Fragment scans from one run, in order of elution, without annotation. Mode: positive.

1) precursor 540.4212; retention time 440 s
   Product m/z        rel_int
       525.423             52
       524.420            489
       523.418            999
       507.503             25
       479.399             32
       435.362             41
       330.306             46
       329.299             88
       328.201             71
       327.197            149
       285.274            134
       265.165             49
       241.246             32
       239.146             26
       221.137             50
       179.122             39
       177.110             85
       133.085            135

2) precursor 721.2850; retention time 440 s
   Product m/z        rel_int
       719.487            441
       706.884            353
       687.931            308
       579.295            382
       578.307            397
       381.107            676
       345.131            323
       273.176            353
       246.033            308
       220.952            323
       200.859            294
       179.093            338
       178.094            779
       177.089            867
       173.154            279
       162.016            308
       155.102            294
       105.032            999

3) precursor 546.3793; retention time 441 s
   Product m/z        rel_int
       543.807            705
       542.894            646
       503.812            558
       489.189            705
       343.026            587
       338.136            558
       337.100            999
       329.208            558
       316.258            558
       289.153            558
       269.162            587
       233.073            587
       226.115            676
       185.124            558

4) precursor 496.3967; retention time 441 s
   Product m/z        rel_int
       482.402             39
       481.399             57
       480.397            347
       479.393            999
       451.351             25
       391.340             24
       365.133             30
       330.306             31
       329.303             91
       285.277             83
       284.175             30
       283.173            178
       265.162             37
       221.136             54
       197.223             59
       177.111            146
       133.083            216
       111.115             22

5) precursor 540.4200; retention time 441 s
   Product m/z        rel_int
       525.418            106
       524.429            287
       523.419            999
       507.504            115
       498.496            106
       491.501            106
       448.248            106
       329.305            442
       327.211            292
       322.315            110
       314.743            102
       301.277            102
       285.273            168
       257.056            106
       200.898             97
       133.085            371
       122.038            102
       101.119            102

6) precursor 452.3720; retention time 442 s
   Product m/z        rel_int
       436.367            290
       435.365            999
       391.331             44
       286.277             54
       285.275             69
       282.962             28
       241.246             38
       240.148             69
       239.147            354
       221.142             41
       197.224             67
       195.126             39
       178.110             33
       177.110            188
       142.117             29
       141.116             29
       139.146             28
       133.084            184

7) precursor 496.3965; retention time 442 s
   Product m/z        rel_int
       481.406            108
       480.393            349
       479.393            999
       437.341            112
       405.184             88
       391.336            115
       329.301            166
       285.276            135
       284.169             88
       283.172            196
       247.164            108
       239.146            146
       221.129            102
       214.906             88
       197.226            112
       177.111            261
       139.146             81
       133.081            135

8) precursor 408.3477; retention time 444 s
   Product m/z        rel_int
       393.342             72
       392.340            211
       391.339            999
       375.262             54
       365.132             58
       347.799             52
       288.190             52
       285.278             72
       269.220             49
       259.248             49
       251.047             74
       244.918             49
       241.250             63
       197.222             92
       195.121            479
       177.110             83
       133.084            253
        95.082             49

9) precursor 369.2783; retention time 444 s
   Product m/z        rel_int
       367.141            999
       366.140            164
       335.977            164
       285.033            190
       282.170            190
       259.104            164
       249.874            224
       245.109            172

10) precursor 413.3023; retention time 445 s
   Product m/z        rel_int
       411.285            511
       396.369            534
       395.663            604
       394.793            581
       394.734            488
       378.191            488
       371.238            465
       356.853            511
       349.277            465
       273.169            534
       273.028            488
       233.107            534
       228.185            442
       196.897            557
       177.088            883
       170.101            465
       133.086            534
       105.031            999

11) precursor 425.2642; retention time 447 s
   Product m/z        rel_int
       423.397            307
       423.200            307
       405.351            480
       405.315            538
       387.210            384
       355.213            999
       341.209            365
       327.263            365
       301.962            423
       287.128            384
       275.844            384
       237.097            365
       189.158            423
       175.111            557
       171.132            442
       117.088            423
        90.063            365

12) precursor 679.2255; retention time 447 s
   Product m/z        rel_int
       677.479             25
       676.527             21
       650.426             22
       444.069             23
       378.941             22
       368.125             26
       367.137             58
       366.137            240
       365.134            999
       355.123             24
       338.107            163
       337.103            580
       322.826             24
       308.122             26
       307.160             25
       173.152             21
       105.033             20
        98.056             22

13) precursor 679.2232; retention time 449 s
   Product m/z        rel_int
       677.463             33
       676.505             22
       389.329             21
       367.135             57
       366.137            222
       365.133            999
       361.239             21
       338.105            137
       337.103            373
       298.675             25
       180.041             23
       166.044             23
       145.102             24
       118.078             24
       101.061             27

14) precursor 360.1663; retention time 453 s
   Product m/z        rel_int
       345.282             21
       345.164             29
       343.213             29
       215.124             28
       165.075             36
       164.076            175
       163.073            999
       135.001             26
       121.100             29
       106.034             51
       105.032            358

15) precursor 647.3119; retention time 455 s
   Product m/z        rel_int
       630.786             37
       543.375             56
       527.385            135
       516.746             36
       499.382             36
       473.279             36
       372.981             37
       365.134             53
       338.106            133
       337.199             41
       337.103            999
       336.853             36
       331.188             37
       329.183             39
       315.119             49
       294.164             36
       239.086             36
       111.071             49

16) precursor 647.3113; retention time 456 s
   Product m/z        rel_int
       645.487             71
       528.391            102
       527.386            137
       439.311            105
       429.765             71
       409.798             68
       390.916             88
       337.103            999
       263.148             65
       257.062             63
       255.233             63
       244.172             60
       239.082             68
       199.085             65
       193.127             68
       187.142             83
       179.101             68
       109.062             63

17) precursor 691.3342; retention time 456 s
   Product m/z        rel_int
       687.543            316
       681.490            234
       625.773            214
       571.413            999
       417.424            296
       413.190            265
       366.138            245
       365.125            224
       353.075            357
       337.100            214
       327.145            234
       300.024            255
       265.095            214
       254.145            265
       239.096            296
       195.093            224
       170.133            234
       133.083            214

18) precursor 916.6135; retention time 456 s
   Product m/z        rel_int
       789.986            816
       677.972            999
       565.961            950
       563.971            311
       523.945            219
       454.919            207
       453.947            195
       411.934            207
       341.929            280
       339.934            256
       321.927            518
       310.276            426
       309.273            439
       258.961            195
       256.969            225
       250.915            573
       229.915            280
       175.983            280

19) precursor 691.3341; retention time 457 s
   Product m/z        rel_int
       689.488            336
       676.486            224
       611.471            517
       575.414            207
       573.146            233
       572.418            431
       571.419            999
       570.331            215
       415.274            250
       380.154            215
       367.180            198
       353.076            301
       324.267            198
       309.202            215
       228.155            207
       215.153            276
       186.110            198
       177.048            241

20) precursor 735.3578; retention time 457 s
   Product m/z        rel_int
       733.465            165
       717.490            134
       714.028            127
       705.115            121
       655.500            134
       647.332            121
       636.446            127
       635.471            248
       631.451            121
       616.446            617
       615.442            999
       565.357            159
       528.367            121
       309.121            115
       283.113            146
       243.117            140
       144.927            140
       105.033            134

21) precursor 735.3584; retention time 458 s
   Product m/z        rel_int
       655.489            232
       653.864            181
       635.454            702
       634.452            890
       633.451            217
       631.426            217
       616.442            557
       615.446            999
       439.268            174
       365.141            195
       337.127            232
       309.212            166
       287.148            159
       233.067            159
       185.078            166
       142.933            159
       133.083            159
       107.045            188

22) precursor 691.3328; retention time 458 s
   Product m/z        rel_int
       611.470            371
       589.422            435
       587.422            419
       571.413            999
       527.363            387
       421.819            419
       391.290            354
       381.101            645
       365.137            967
       331.217            338
       295.190            354
       275.134            338
       264.246            371
       243.160            338
       239.104            371
       211.113            371
       177.111            371
       160.044            371

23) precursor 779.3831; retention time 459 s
   Product m/z        rel_int
       740.416            290
       699.527            302
       685.409            314
       680.497            267
       679.491            999
       678.490            651
       661.476            360
       660.466            488
       659.467            837
       481.284            256
       425.186            290
       411.003            267
       377.295            325
       365.135            337
       309.121            279
       273.955            256
       227.162            267
       221.144            290

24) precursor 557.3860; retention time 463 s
   Product m/z        rel_int
       555.433            518
       554.621            289
       548.906            999
       534.785            313
       446.284            313
       405.159            313
       371.094            529
       300.052            289
       299.064            409
       276.092            289
       268.981            301
       267.994            289
       266.997            325
       265.171            313
       230.105            313
       224.062            433
       135.086            325
       133.082            590

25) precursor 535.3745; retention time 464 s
   Product m/z        rel_int
       532.362            356
       530.368            356
       529.867            336
       529.354            613
       528.322            237
       527.884            455
       527.387            603
       526.883            999
       526.322            247
       468.796            228
       394.810            247
       368.243            228
       337.100            415
       317.723            257
       295.195            228
       133.080            218
       112.081            247
       102.063            247

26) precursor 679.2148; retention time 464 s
   Product m/z        rel_int
       676.499             22
       660.269             22
       366.137            187
       365.134            999
       364.415             25
       339.104             35
       338.106            182
       337.102            485
       277.203             21
       184.119             26
       117.091             22
       105.033             20

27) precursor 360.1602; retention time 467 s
   Product m/z        rel_int
       251.039             20
       204.999             21
       164.078            166
       163.074            999
       121.102             26
       105.033            235

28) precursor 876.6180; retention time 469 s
   Product m/z        rel_int
       874.696            463
       866.527            487
       860.641            780
       859.653            585
       859.617            341
       858.073            463
       712.594            487
       676.905            463
       635.444            561
       505.327            366
       491.395            487
       365.129            512
       337.099            390
       295.215            487
       294.113            463
       133.080            999
       111.117            512

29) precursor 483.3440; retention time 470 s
   Product m/z        rel_int
       481.790            255
       480.384            648
       467.338            276
       436.369            500
       325.263            287
       272.201            276
       267.143            404
       240.235            255
       239.236            308
       227.123            999
       171.098            712
       155.174            255
       141.112            871
       131.976            255
       127.142            244
       125.093            553
       112.084            414
        97.099            850

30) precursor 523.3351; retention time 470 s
   Product m/z        rel_int
       521.343            361
       521.213            999
       520.877            191
       501.352            138
       489.361            145
       485.368            158
       392.774            184
       391.962            145
       321.202            131
       315.283            145
       288.922            118
       263.074            125
       257.238            125
       228.125            131
       227.125            256
       133.915            131
       133.085            125
       107.963            158

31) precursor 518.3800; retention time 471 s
   Product m/z        rel_int
       485.377             64
       484.370            470
       483.365            999
       481.345            116
       477.245             69
       475.197             59
       377.197             89
       314.273            157
       313.270            332
       246.141            118
       245.135            659
       228.128             93
       227.125            733
       189.105             62
       177.088            106
       119.087             62
       107.086             64
       105.032             64

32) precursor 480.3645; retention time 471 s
   Product m/z        rel_int
       464.360            313
       463.405            492
       435.365            537
       391.349            298
       337.108            328
       323.787            313
       239.233            328
       239.149            731
       227.127            999
       217.115            313
       189.117            597
       163.073            373
       141.111            552
       127.155            328
       116.062            358
       111.115            373
       105.065            313
        89.064            373

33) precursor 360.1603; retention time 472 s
   Product m/z        rel_int
       358.282             30
       345.235             26
       341.301             26
       298.295             26
       223.171             25
       221.117             25
       193.049             25
       165.083             33
       164.077            185
       163.073            999
       106.034            136
       105.032            240

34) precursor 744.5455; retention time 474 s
   Product m/z        rel_int
       727.551            999
       727.492            343
       657.401            328
       515.270            358
       365.132            373
       338.112            492
       337.106            999
       309.273            328
       279.059            343
       272.168            417
       267.176            507
       221.135            373
       219.114            328
       214.146            403
       193.127            313
       179.133            358
       177.106            328
       165.085            343

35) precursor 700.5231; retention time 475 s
   Product m/z        rel_int
       698.533            360
       684.545            225
       683.530            999
       581.721            207
       383.104            261
       377.197            288
       357.338            288
       353.223            207
       343.153            216
       337.100            279
       317.688            261
       297.128            207
       249.033            198
       177.105            378
       163.076            369
       125.130            189
       111.046            207
       105.030            234

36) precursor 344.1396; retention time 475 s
   Product m/z        rel_int
       327.091             51
       274.182             67
       273.695             64
       233.089             74
       208.872             83
       164.072            141
       163.074            999
       162.830             61
       106.034             70
       105.031            445

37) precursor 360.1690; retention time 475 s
   Product m/z        rel_int
       342.183             41
       321.206             43
       315.678             30
       301.210             29
       268.279             35
       256.212             33
       236.984             33
       205.079             30
       201.110             29
       164.077            208
       163.074            999
       161.023             29
       127.073             33
       106.034             47
       105.033            362

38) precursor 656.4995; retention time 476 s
   Product m/z        rel_int
       641.514            256
       640.505            576
       639.502            999
       455.381            200
       415.240            288
       339.111            551
       338.107            495
       337.097            280
       313.310            248
       313.155            200
       309.286            224
       243.126            208
       221.139            192
       165.019            176
       134.085            192
       133.083            424
       125.061            208
       119.080            184

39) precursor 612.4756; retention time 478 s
   Product m/z        rel_int
       610.434            173
       596.478            409
       595.474            999
       567.439            160
       371.218            278
       365.134            305
       357.331            326
       353.208            160
       337.102            215
       314.316            187
       295.150            173
       273.166            153
       265.163            215
       253.252            166
       221.135            285
       177.104            153
       168.054            146
       133.085            257

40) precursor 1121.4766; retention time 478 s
   Product m/z        rel_int
      1119.585            372
      1118.593            627
      1117.560            276
      1116.593            298
      1001.511            298
       999.480            266
       799.382            574
       747.371            298
       746.336            468
       745.336            351
       599.273            542
       546.243            351
       545.229            999
       399.172            287
       377.192            393
       178.094            414
       177.088            840
       105.032            266

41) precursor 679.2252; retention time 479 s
   Product m/z        rel_int
       494.347             24
       367.143             31
       366.135            232
       365.133            999
       339.106             31
       338.105            109
       337.103            517
       231.171             21
       199.127             20
       137.104             24

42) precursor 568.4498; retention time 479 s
   Product m/z        rel_int
       554.466             91
       553.466            126
       552.453            351
       551.449            999
       539.522             91
       520.513            130
       455.406            111
       440.385            107
       417.774             91
       327.197            269
       313.307            126
       283.175            122
       221.135             91
       177.108            142
       169.194             99
       154.165             87
       138.093             95
       133.084            280

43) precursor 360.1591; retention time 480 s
   Product m/z        rel_int
       320.138             24
       165.085             24
       164.078            152
       163.073            999
       145.064             23
       129.985             25
       111.044             21
       106.036             49
       105.033            178
       104.998             21
       101.055             22
        91.055             24

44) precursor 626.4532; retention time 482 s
   Product m/z        rel_int
       609.443            823
       581.462            823
       371.226            823
       366.125            617
       337.113            793
       327.193            705
       311.169            617
       297.858            764
       283.159            646
       283.129            705
       273.070            705
       265.158            676
       231.159            646
       225.141            617
       215.145            911
       205.104            764
       155.072            676
       111.090            999

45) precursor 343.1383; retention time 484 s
   Product m/z        rel_int
       341.258             60
       341.146             72
       327.069             57
       323.169             63
       313.196             57
       165.083             54
       164.077            229
       163.073            999
       145.105             66
       137.090             66
       127.084             69
       106.036             75
       105.031            500

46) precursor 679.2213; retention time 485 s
   Product m/z        rel_int
       677.437             24
       367.138             32
       366.137            214
       365.133            999
       338.105             66
       337.102            448

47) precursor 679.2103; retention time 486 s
   Product m/z        rel_int
       677.494             21
       677.441             46
       367.137             23
       366.136            190
       365.134            999
       338.106            105
       337.103            510
       185.882             21

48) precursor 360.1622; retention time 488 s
   Product m/z        rel_int
       287.077             21
       164.077            103
       163.134             21
       163.106             27
       163.074            999
       153.088             21
       152.152             21
       135.047             27
       125.099             25
       106.035             47
       105.032            335

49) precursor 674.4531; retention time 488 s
   Product m/z        rel_int
       670.979             87
       640.444            139
       639.451            233
       483.363            296
       471.348            118
       469.351            261
       401.214            209
       384.209             90
       383.207            317
       365.134            999
       337.101            442
       227.124            125
       225.150             87
       213.109            125
       172.101             87
       163.068            125
       155.067             87
       153.088             84

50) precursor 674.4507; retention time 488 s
   Product m/z        rel_int
       640.444            102
       639.448            250
       484.371            197
       469.360            113
       402.219            106
       401.211            289
       384.209             91
       383.207            144
       365.134            999
       337.100            433
       243.179             88
       227.128            225
       213.107            109
       163.072            137
       133.079             95
       126.093            109
       111.077             81
       109.102             88

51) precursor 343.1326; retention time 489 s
   Product m/z        rel_int
       341.319             63
       321.359             55
       321.049             52
       164.106             72
       164.073            165
       163.074            999
       135.084             77
       106.034             80
       105.032            226

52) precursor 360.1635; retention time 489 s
   Product m/z        rel_int
       343.158             39
       341.220             22
       323.183             20
       196.108             28
       165.078             39
       164.076            117
       163.074            999
       161.054             20
       157.087             22
       141.062             20
       106.035             58
       105.033            244

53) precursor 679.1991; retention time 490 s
   Product m/z        rel_int
       405.287             23
       368.146             22
       367.142             30
       366.136            275
       365.134            999
       362.921             22
       339.110             25
       338.103            173
       337.101            598
       266.098             43
       247.123             27
       243.095             21
       227.123             24
       217.159             21
       215.139             22
       184.894             22
       148.027             21
       115.051             27

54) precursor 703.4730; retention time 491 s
   Product m/z        rel_int
       701.490             29
       700.518             31
       700.464             26
       694.983             25
       477.362             24
       385.280             28
       383.150             25
       366.135            111
       365.201             23
       365.134            999
       345.150             26
       343.148             47
       304.996             25
       249.105             39
       243.096             23
       226.946             26
       163.074             79
       133.085             23

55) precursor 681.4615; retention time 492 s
   Product m/z        rel_int
       367.141             52
       366.136            260
       365.134            999
       338.104             94
       337.102            558
       133.082             24

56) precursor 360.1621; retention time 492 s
   Product m/z        rel_int
       344.153             22
       213.038             22
       181.962             21
       164.076            138
       163.073            999
       106.036             24
       105.032            243

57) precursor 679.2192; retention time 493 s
   Product m/z        rel_int
       677.434             32
       673.474             34
       367.141             51
       366.136            288
       365.289             27
       365.133            999
       338.107            117
       337.102            600
       311.938             20
       291.877             24
       283.266             31
       244.163             20
       178.931             21

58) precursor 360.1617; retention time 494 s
   Product m/z        rel_int
       341.179             21
       296.186             21
       219.211             21
       164.078            101
       163.074            999
       105.031            286
       103.881             28
        97.898             24

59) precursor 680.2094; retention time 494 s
   Product m/z        rel_int
       678.493             20
       367.138             84
       366.136            205
       365.134            999
       338.104            132
       337.104            560
       258.256             20

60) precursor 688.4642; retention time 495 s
   Product m/z        rel_int
       686.492            192
       655.491            147
       654.461            350
       653.460            652
       651.446            170
       484.366            181
       483.365            388
       416.235            256
       415.230            965
       398.222            415
       397.219            999
       365.120            151
       337.103            155
       228.129            207
       227.126            698
       205.116            121
       125.093            245
       109.103            117

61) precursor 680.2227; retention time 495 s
   Product m/z        rel_int
       677.448             31
       645.416             20
       368.149             20
       367.143             79
       366.137            331
       365.133            999
       339.103             30
       338.106            101
       337.103            549
       192.944             20
       105.070             21

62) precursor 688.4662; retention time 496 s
   Product m/z        rel_int
       686.497            100
       672.474             95
       654.465            568
       653.459            999
       484.363            261
       483.365            543
       416.231            290
       415.230            514
       398.217            178
       397.219            721
       382.126            100
       337.099            120
       282.190             91
       239.122             95
       228.127            170
       227.125            667
       175.124             91
       125.095            178

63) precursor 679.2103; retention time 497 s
   Product m/z        rel_int
       676.620             27
       676.444             56
       643.503             25
       626.465             25
       464.257             25
       368.693             27
       368.149             54
       367.141             61
       366.135            304
       365.134            999
       338.105            199
       337.102            641
       243.118             29
       226.004             29
       175.030             25
       163.073             27
       157.127             36
       132.985             25

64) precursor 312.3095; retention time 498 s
   Product m/z        rel_int
       310.146            169
       303.159            120
       295.039            108
       293.036            132
       292.186            144
       268.161            132
       254.265            120
       212.105            144
       184.122            114
       179.141            114
       149.057            999
       141.123            114
       105.035            265

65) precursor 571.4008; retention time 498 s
   Product m/z        rel_int
       569.478            250
       569.437            282
       563.919            358
       563.413            510
       562.917            999
       536.989            250
       479.463            250
       428.262            282
       423.353            326
       399.262            250
       378.798            250
       337.104            706
       333.773            250
       260.944            315
       243.098            261
       211.133            261
       133.084            434
        89.059            358

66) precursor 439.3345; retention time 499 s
   Product m/z        rel_int
       422.313            699
       421.351            999
       417.087            799
       337.093            733
       261.101            699
       257.228            699
       256.174            733
       239.140            899
       201.172            699
       189.163            766
       161.137            799
       131.086            766
       127.865            699
       123.115            699
       121.102            866
       121.063            799
       120.093            699
       109.100            799

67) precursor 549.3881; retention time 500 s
   Product m/z        rel_int
       544.368            340
       543.373            670
       541.888            428
       541.399            944
       540.900            999
       509.967            252
       505.912            263
       417.234            384
       337.104            340
       309.006            263
       307.345            252
       297.310            307
       295.697            286
       263.155            252
       245.139            363
       227.128            286
       133.083            263
       115.077            252

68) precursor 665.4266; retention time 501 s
   Product m/z        rel_int
       663.540            625
       663.475            666
       626.456            500
       599.471            541
       532.846            479
       484.377            562
       395.371            500
       388.237            500
       369.259            520
       365.133            999
       344.234            708
       341.268            500
       337.102            770
       323.115            562
       266.896            541
       241.171            541
       151.100            500
        99.043            458

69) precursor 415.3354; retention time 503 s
   Product m/z        rel_int
       413.307            412
       413.191            872
       412.367            492
       401.213            841
       401.163            444
       397.336            349
       382.697            349
       382.281            460
       361.276            476
       237.100            349
       211.145            476
       177.088            999
       176.110            349
       160.086            349
       121.061            396
       111.037            365
       107.082            396
       105.068            381

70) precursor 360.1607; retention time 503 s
   Product m/z        rel_int
       340.416             25
       326.156             22
       321.110             23
       304.157             23
       226.945             24
       222.141             24
       221.117             24
       166.086             28
       165.073             21
       164.077            169
       163.864             21
       163.074            999
       135.116             50
       120.978             24
       106.036             45
       105.032            388

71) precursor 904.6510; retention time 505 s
   Product m/z        rel_int
       902.511            377
       902.183            360
       887.668            999
       685.805            344
       573.479            360
       521.816            377
       466.711            344
       365.125            442
       313.144            377
       293.207            344
       279.053            393
       215.025            360
       193.080            328
       181.954            328
       177.114            328
       175.127            344
       123.941            344
       112.121            360

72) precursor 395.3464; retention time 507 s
   Product m/z        rel_int
       301.282            500
       287.277            576
       275.268            474
       241.192            512
       201.166            512
       195.117            551
       187.146            538
       177.089            551
       173.134            653
       159.115            820
       158.100            538
       157.098            423
       147.114            448
       145.099            858
       134.104            448
       133.097            999
       117.068            423
       105.071            500

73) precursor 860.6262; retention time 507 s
   Product m/z        rel_int
       858.690            290
       854.583            290
       843.646            999
       680.505            290
       519.344            536
       487.318            362
       456.290            275
       423.319            290
       367.185            275
       361.159            420
       337.105            391
       239.193            304
       209.125            275
       178.097            362
       177.110            362
       175.080            304
       133.088            275
       123.079            347

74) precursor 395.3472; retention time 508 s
   Product m/z        rel_int
       289.288            347
       275.274            264
       255.209            464
       241.201            364
       227.176            617
       213.161            769
       201.165            323
       195.121            388
       173.129            393
       171.112            311
       161.131            517
       159.115            705
       157.099            476
       147.116            582
       145.099            999
       133.099            458
       105.069            441
        91.056            288

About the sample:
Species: Homo sapiens
Mass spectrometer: maXis
Preparation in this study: Skin swab extracts analysed by LC-MS/MS on a Bruker maXis qTOF; reference samples (standards, microbial cultures) run in the same way.
Material: skin swab
Study: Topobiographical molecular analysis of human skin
